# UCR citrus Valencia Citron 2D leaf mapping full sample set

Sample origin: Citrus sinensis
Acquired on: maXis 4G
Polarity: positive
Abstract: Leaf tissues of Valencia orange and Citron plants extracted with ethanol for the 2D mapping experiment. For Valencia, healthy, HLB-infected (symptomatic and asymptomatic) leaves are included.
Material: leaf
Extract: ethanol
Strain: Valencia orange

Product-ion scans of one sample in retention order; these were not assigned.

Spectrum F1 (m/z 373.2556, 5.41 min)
84.0789 7
153.0834 10
181.1207 5
190.9840 6
265.0731 6
314.0759 5
343.0711 3
345.0553 5
355.0075 5
360.0869 3
371.1345 5
371.2379 13
373.2529 100

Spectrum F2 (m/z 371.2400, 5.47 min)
81.0699 2
101.0933 2
102.0894 2
107.0824 1
128.1055 2
141.1298 2
143.0945 2
158.9963 1
173.1132 2
180.1341 2
185.1068 2
196.0816 3
234.1029 2
236.0968 1
245.0185 2
245.1458 1
246.1331 2
263.0976 2
277.2086 2
284.1200 2
292.9202 2
297.0283 3
300.0651 2
311.9788 2
315.0384 2
315.1625 1
329.1262 2
337.1181 2
343.0760 2
343.2268 1
357.1888 2
369.2248 9
371.2392 100

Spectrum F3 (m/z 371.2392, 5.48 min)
123.0961 1
135.1144 1
137.0992 2
145.0304 1
174.1215 1
186.1459 2
197.0394 1
253.0772 1
255.1777 1
271.1714 1
282.1241 1
282.2073 2
285.9775 1
287.1108 1
301.1286 1
325.1453 1
330.2412 1
343.1133 1
349.6662 1
351.2581 3
354.0551 2
356.2138 2
358.1177 2
358.9784 1
367.1387 1
368.1867 1
369.2217 8
369.2931 1
371.2397 100

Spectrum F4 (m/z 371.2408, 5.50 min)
99.0349 1
119.0870 3
123.0867 1
123.1158 1
145.0502 1
146.0774 1
151.1139 1
159.1333 1
161.0955 1
187.0600 1
197.0347 1
198.0279 2
207.0654 1
227.1617 1
243.0548 1
269.0696 1
273.0284 1
276.9837 1
280.1677 1
285.0987 1
292.0297 1
297.0418 1
307.1117 2
309.0435 1
312.1040 1
322.9944 1
324.2187 1
337.1085 1
341.2431 1
349.8908 1
354.6677 2
355.0675 2
359.9603 1
369.2267 5
369.2870 1
371.2388 100

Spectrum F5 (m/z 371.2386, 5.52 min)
158.9954 3
177.0427 4
188.8798 5
228.9688 5
229.0673 4
231.0997 5
241.1465 5
269.1610 3
313.1776 3
324.2339 4
332.9979 3
343.0902 5
345.1262 4
352.2786 3
369.2202 7
371.2401 100

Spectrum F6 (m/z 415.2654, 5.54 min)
105.0327 8
146.0981 9
167.1025 7
206.9252 7
233.1374 5
252.9388 7
272.0859 5
287.8758 7
297.0349 6
311.0805 5
342.1145 9
364.1646 3
372.8948 8
392.1422 8
394.1794 7
413.2431 5
415.2679 100

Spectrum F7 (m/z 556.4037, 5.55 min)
115.0741 42
117.0913 100
173.1193 42
175.1350 64
176.1327 28
191.1408 21
202.1273 18
215.1680 31
233.1773 24
234.1875 34
241.0826 28
291.2099 37
333.1719 18
333.9641 22
345.8248 16
350.0896 20
357.1188 20
358.0332 25
429.2904 15
437.4050 46
487.2329 20
495.0554 17
517.1644 19
522.3893 21
532.2712 24
533.0327 25
537.1696 20
540.5024 32
551.6162 14
553.2958 19
553.3333 12
556.3964 83

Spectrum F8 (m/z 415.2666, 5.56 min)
149.1005 10
181.1135 14
232.9212 5
270.9367 11
341.0862 11
343.1906 8
343.9559 13
347.1101 5
348.9352 8
356.9558 10
407.1347 8
413.2116 7
413.2499 12
415.2665 100

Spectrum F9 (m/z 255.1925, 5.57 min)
99.0803 13
136.9217 5
187.0593 5
213.9216 7
228.1320 7
229.0316 8
255.1896 100

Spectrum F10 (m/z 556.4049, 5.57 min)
87.0811 31
115.0751 61
118.9215 31
155.0111 25
177.1281 30
232.1614 37
233.1577 49
233.1802 78
252.1809 30
309.2332 37
326.9895 21
337.0519 16
339.9152 28
343.0625 31
347.2294 57
387.3055 31
389.2063 33
402.8938 39
421.1422 24
481.0450 27
483.0350 31
532.5329 31
553.3321 25
554.3808 27
556.4116 100

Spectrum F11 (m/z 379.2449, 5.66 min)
82.9392 5
169.1005 8
261.2312 8
291.0962 7
308.9589 4
331.9010 6
346.0915 5
358.0443 9
364.7425 5
377.1649 8
379.2444 100

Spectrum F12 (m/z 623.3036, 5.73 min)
136.0868 5
228.9243 6
269.1669 5
273.1746 3
296.0640 4
303.2275 6
304.9627 6
323.1479 100
324.1484 31
380.0823 4
415.9704 5
453.0026 4
456.1971 4
483.2144 6
489.0434 5
563.6985 5
576.0048 6
593.1229 5
603.6940 5
620.2083 4
621.4069 18

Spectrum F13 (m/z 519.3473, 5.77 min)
101.0913 2
113.0599 2
161.0151 2
202.0912 1
229.1497 1
239.1707 2
241.1046 1
262.2243 1
289.9396 1
305.1767 1
324.1172 2
344.0995 2
361.9173 2
372.7303 2
402.1684 1
403.9858 1
408.1802 2
426.2627 2
441.0689 1
458.2176 2
459.6541 3
485.0527 2
488.7646 2
493.6795 1
498.5166 3
498.7007 2
499.3723 1
507.5060 2
514.3868 3
515.1262 2
515.4212 4
516.2147 1
516.4036 2
517.3313 16
517.3822 1
519.3475 100

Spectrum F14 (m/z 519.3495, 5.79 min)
99.0761 2
107.0449 4
143.0023 3
175.0337 3
177.0136 2
229.0059 2
269.0855 3
291.0437 2
298.1695 3
304.9720 2
308.8815 3
324.1473 2
354.2787 3
367.9892 1
375.2161 2
408.0273 3
428.7105 1
431.0146 3
444.0066 5
472.9675 3
477.3547 2
490.1988 3
492.2265 2
498.5023 6
498.5395 3
499.0764 1
500.1917 2
500.3190 2
507.4896 2
516.2114 4
516.2944 2
517.2615 5
517.3258 15
519.3491 100

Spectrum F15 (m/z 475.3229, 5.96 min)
157.0150 6
176.8863 6
184.9577 11
193.0392 7
232.9773 10
237.0877 6
257.0805 9
326.9792 5
362.9365 9
387.1586 4
402.1080 7
432.0304 5
472.3721 10
473.2939 4
475.3210 100

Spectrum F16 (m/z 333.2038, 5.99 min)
111.1146 3
163.0726 3
163.1089 5
166.0547 4
177.0191 4
187.0101 5
197.1068 4
199.0962 4
202.1096 5
203.1040 8
219.0529 3
221.1604 5
229.1382 3
235.1308 7
239.1025 4
241.1500 3
247.7679 7
251.1204 4
256.1278 4
263.0678 3
269.1039 5
275.1990 5
277.2224 6
279.9513 4
282.1961 4
290.0266 3
291.1217 3
291.9597 4
292.1055 5
295.1532 5
301.0691 4
312.0266 3
323.1537 9
323.6637 5
331.2003 4
333.2049 100

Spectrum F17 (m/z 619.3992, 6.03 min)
109.0833 4
175.1305 6
270.1282 4
334.2444 3
367.1752 3
368.0979 4
373.2310 6
446.2422 4
473.9794 4
481.0702 3
482.1071 4
491.1985 2
496.1628 4
525.0181 5
527.2207 3
531.5779 3
536.1232 3
541.4100 3
547.3630 3
548.1040 4
569.5352 5
584.9431 6
587.3736 3
599.2778 4
599.4600 4
616.3069 4
616.4485 4
617.3876 23
619.3992 100

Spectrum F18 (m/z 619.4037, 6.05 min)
117.0925 2
175.1236 3
229.1312 2
235.0580 3
245.9409 3
246.9200 2
261.0627 3
310.1672 3
331.9407 4
343.2117 3
359.0722 2
370.9787 1
387.2365 3
403.0100 2
426.2017 3
428.0425 3
446.0365 3
454.2928 2
469.0922 3
471.7359 2
481.1018 3
484.5911 3
525.0119 2
539.9946 3
557.2203 1
561.4351 3
561.9558 2
575.1422 2
589.2509 3
596.2533 2
598.2309 3
612.1019 2
616.4431 2
616.7915 4
617.3891 12
619.3990 100

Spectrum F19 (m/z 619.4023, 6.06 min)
136.9657 2
143.0793 2
181.1207 1
202.9731 1
263.0944 3
271.1457 2
301.1537 2
323.1494 2
328.1965 1
349.2574 2
351.2501 1
370.6734 2
388.8906 1
389.2513 1
391.9744 1
403.0348 1
424.0437 2
437.0537 2
447.2887 2
452.0269 1
460.4571 1
463.2649 2
478.0559 2
485.9424 2
486.9549 2
488.3419 3
500.1096 1
504.6121 2
534.8535 2
541.3987 1
542.8625 1
579.9703 2
616.4526 2
617.2907 1
617.3889 7
619.4010 100

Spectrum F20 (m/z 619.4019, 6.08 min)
99.0858 1
117.0947 1
153.0547 1
177.0418 1
177.1427 1
225.9251 1
234.1787 1
243.0876 1
245.9359 1
262.0109 1
282.9803 1
287.9520 2
315.1850 1
316.0697 1
371.1976 1
371.2369 1
386.1451 1
387.2662 1
411.1062 2
413.9826 1
474.9788 1
485.6732 1
505.3334 1
534.9716 1
545.8970 1
554.7454 1
558.9268 1
587.7451 1
597.6727 1
615.4458 1
615.7609 1
616.4545 1
616.4969 1
617.3863 6
617.4510 1
619.4032 100

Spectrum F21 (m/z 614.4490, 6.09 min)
95.0866 15
101.0600 17
115.0715 12
117.0883 100
163.1102 10
175.1284 10
191.1355 8
229.9079 11
286.0135 19
291.2177 13
292.2247 8
355.0774 14
370.3949 13
371.2481 12
397.2084 14
431.2243 10
465.3366 11
468.0543 17
503.3219 10
515.2016 8
526.9791 13
528.0057 12
533.2775 13
602.5890 20
614.4504 36

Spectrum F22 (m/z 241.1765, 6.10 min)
81.0297 100
81.0682 3
81.0909 4
82.0323 4
93.0686 3
101.0579 4
110.0673 9
111.1113 4
119.0787 4
135.0840 3
139.0731 19
142.0587 13
153.0896 23
154.0905 6
155.0865 5
159.0184 6
159.9444 3
160.0720 6
160.9976 3
165.0094 5
165.1258 3
168.0837 4
169.1537 4
172.9576 3
176.9818 3
177.0058 5
183.1338 15
184.1400 10
195.9277 5
208.9444 5
211.0472 6
215.0788 4
217.1081 3
225.8477 3
235.0508 4
241.1764 17

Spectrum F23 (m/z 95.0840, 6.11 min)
93.0668 14
95.0851 100

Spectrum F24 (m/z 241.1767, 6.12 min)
81.0302 100
82.0320 7
99.0375 4
109.0600 4
110.0697 15
132.9571 4
139.0725 40
142.0559 13
153.0057 6
153.0883 41
154.0133 5
154.0923 5
155.9756 4
168.1065 4
177.9514 4
183.1394 11
183.1767 4
184.1282 2
241.1775 11

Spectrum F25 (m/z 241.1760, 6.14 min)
81.0303 100
82.0330 14
111.0734 9
139.0699 33
142.0571 39
153.0885 30
159.9658 9
183.1339 25
184.1424 11
195.0264 8
241.1771 10

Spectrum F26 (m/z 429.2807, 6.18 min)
107.0847 5
119.0846 43
120.0871 7
126.0309 22
132.0867 8
135.0800 19
137.0546 6
139.0686 17
140.0443 10
147.0641 13
152.0780 7
167.1093 8
168.1090 5
226.1496 12
237.1519 6
241.0719 5
256.1082 7
273.1673 7
281.1232 7
281.1416 9
306.2099 10
323.7323 14
343.0163 7
345.0503 5
347.8237 4
369.0114 9
387.9643 6
415.2097 15
427.2649 9
427.7147 6
429.2823 100

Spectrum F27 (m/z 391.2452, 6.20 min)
105.0798 7
125.9582 5
138.0595 7
172.0245 9
181.1606 5
191.0635 6
201.1322 5
215.0238 7
221.0563 6
231.0645 7
255.0714 5
287.0537 3
290.2399 4
311.0601 4
331.2108 6
337.0364 6
340.0923 3
351.0649 5
359.0829 14
360.0880 7
366.1534 3
373.0919 4
374.0869 3
375.1032 6
376.2176 6
389.1266 5
389.2433 4
391.2482 100

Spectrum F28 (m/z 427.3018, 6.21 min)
80.8987 23
81.0295 57
101.0857 14
126.0273 42
137.0565 56
139.0718 22
152.0781 21
152.9973 13
167.1041 12
174.1098 23
184.0703 29
184.0905 19
195.0931 17
207.0981 21
225.1441 100
226.1459 15
266.1215 20
269.1399 12
320.2577 13
343.1205 11
347.0527 20
347.1452 29
368.1330 11
409.3098 19

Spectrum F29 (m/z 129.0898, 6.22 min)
79.0514 10
86.9538 7
87.0778 6
97.0650 37
111.0784 72
111.1095 11
112.0846 12
118.0414 10
129.0891 100

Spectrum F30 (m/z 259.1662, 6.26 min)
95.0483 9
109.0665 5
117.9939 5
127.0695 5
131.0834 2
132.9589 5
137.0835 6
153.0949 3
156.0780 5
175.0306 6
178.9931 8
179.0129 5
187.9908 11
192.1019 3
195.9530 3
199.1734 8
203.0291 4
210.9679 5
219.0594 5
223.0632 3
227.0565 5
230.0609 3
231.2088 7
235.9988 5
243.0912 4
245.9736 7
246.1266 5
248.0117 6
259.1674 100

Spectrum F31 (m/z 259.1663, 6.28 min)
76.9720 6
97.9917 5
98.9717 5
128.9854 5
132.9554 6
133.0986 7
137.0976 4
140.9904 5
154.9501 5
163.1550 5
169.1188 4
191.0203 6
194.0704 5
197.0480 11
204.0117 6
206.9946 9
209.9964 8
210.0287 5
211.1445 3
213.0162 7
217.0900 6
223.1679 5
228.0875 9
230.1501 6
232.9363 6
234.1282 11
235.8875 6
239.0965 5
243.2056 5
248.9380 9
256.2941 6
259.1652 100

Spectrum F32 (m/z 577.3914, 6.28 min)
117.0939 5
170.9834 4
173.0161 4
233.0408 3
253.1367 3
264.1007 4
312.1170 4
328.0998 4
330.1228 4
356.1604 3
361.8171 3
392.8161 4
420.0417 5
437.1907 4
445.8640 3
489.0796 3
519.3452 2
521.8192 4
531.9020 4
533.2006 3
544.9443 2
557.3381 3
573.8060 2
574.3083 4
574.4385 3
575.3414 6
577.3906 100

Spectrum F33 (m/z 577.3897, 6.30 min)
117.0871 1
160.1097 3
175.1310 1
188.1001 1
217.0193 1
235.0426 1
244.9990 1
288.8484 2
299.1561 1
324.9836 1
335.2064 1
378.8291 2
392.0304 2
401.1418 1
403.9350 1
404.2771 1
418.6526 2
433.2638 2
435.1217 2
447.2794 1
448.2365 2
460.4120 2
465.8776 2
503.2000 2
513.0576 1
517.1641 1
517.7856 2
534.1962 1
539.9022 2
544.6364 2
555.4026 1
575.3795 12
577.3922 100

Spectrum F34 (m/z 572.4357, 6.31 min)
117.0897 100
175.1333 61
282.9769 45
302.8853 41
316.0447 25
324.2567 36
325.0966 50
333.1586 20
349.2288 39
353.0273 29
388.8872 30
389.1688 48
440.3469 23
554.5067 50
555.4010 29
572.4307 71

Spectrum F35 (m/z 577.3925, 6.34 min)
117.0929 5
135.1006 3
179.0470 5
210.0974 3
217.0918 4
247.0525 3
252.8525 4
303.9307 3
357.2184 7
361.0507 3
416.3416 5
429.2051 3
429.2906 4
430.4446 4
497.0755 3
528.0303 3
558.3057 5
575.2969 2
575.3697 22
577.3885 100

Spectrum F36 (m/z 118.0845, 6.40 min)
87.0460 12
115.0509 16
118.0861 100

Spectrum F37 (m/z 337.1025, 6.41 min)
81.0688 5
87.0816 5
117.0879 7
131.0777 7
133.0556 5
147.1194 5
149.0903 6
155.0981 6
156.0715 6
168.0360 9
171.1180 5
184.1763 6
185.9834 5
189.1229 7
205.0359 6
216.0942 6
217.1937 5
232.0385 7
247.8903 4
259.9601 5
266.0956 6
267.0719 6
277.0121 6
278.1745 6
283.0301 6
293.1123 5
295.0207 6
298.0840 11
303.1646 8
307.1756 5
315.0650 6
319.2168 8
324.1628 9
335.2188 16
335.2461 12
337.1047 100

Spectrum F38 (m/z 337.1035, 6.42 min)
130.9565 8
133.0686 6
175.1192 8
189.1282 10
198.1219 9
209.0791 7
210.1284 9
227.1457 7
233.1110 10
239.1987 7
248.0179 10
264.1576 9
276.9734 7
284.2400 6
293.0524 7
293.2155 7
295.0790 8
299.0535 7
303.2044 6
308.8785 8
315.1287 7
317.1826 10
319.2239 12
331.2269 6
334.9296 7
335.1927 13
335.2262 19
337.1057 100

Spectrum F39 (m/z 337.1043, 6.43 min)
123.1156 15
145.0980 10
147.1165 9
149.0122 10
149.0592 17
163.0373 10
164.9116 10
166.1331 11
170.9553 14
173.1435 13
177.0497 13
201.1417 10
202.1101 19
205.0008 13
215.1414 12
217.1402 10
233.0269 14
233.1734 18
237.0274 10
251.1278 10
253.1065 12
259.1474 12
263.0698 11
263.9446 14
273.9996 22
277.0112 15
281.9086 13
289.2325 11
301.2082 24
311.9359 11
317.1662 21
322.1804 14
325.0525 11
329.1110 14
333.0675 10
337.1026 100

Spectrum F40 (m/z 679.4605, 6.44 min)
116.9847 6
150.1333 5
163.0540 4
240.1345 4
259.2074 4
261.2221 3
285.0668 3
291.1703 7
304.0443 5
318.9312 6
353.2501 4
353.2796 5
354.2779 6
375.2209 3
387.1923 5
390.0754 4
391.1445 4
423.8665 5
446.8695 4
478.8701 4
513.5416 5
541.0668 5
543.3707 3
564.3660 4
589.3271 4
604.1426 3
616.2949 4
635.3831 4
659.3192 4
675.4105 4
676.2880 4
676.4380 11
677.4093 4
677.4482 12
677.4932 6
679.4614 100
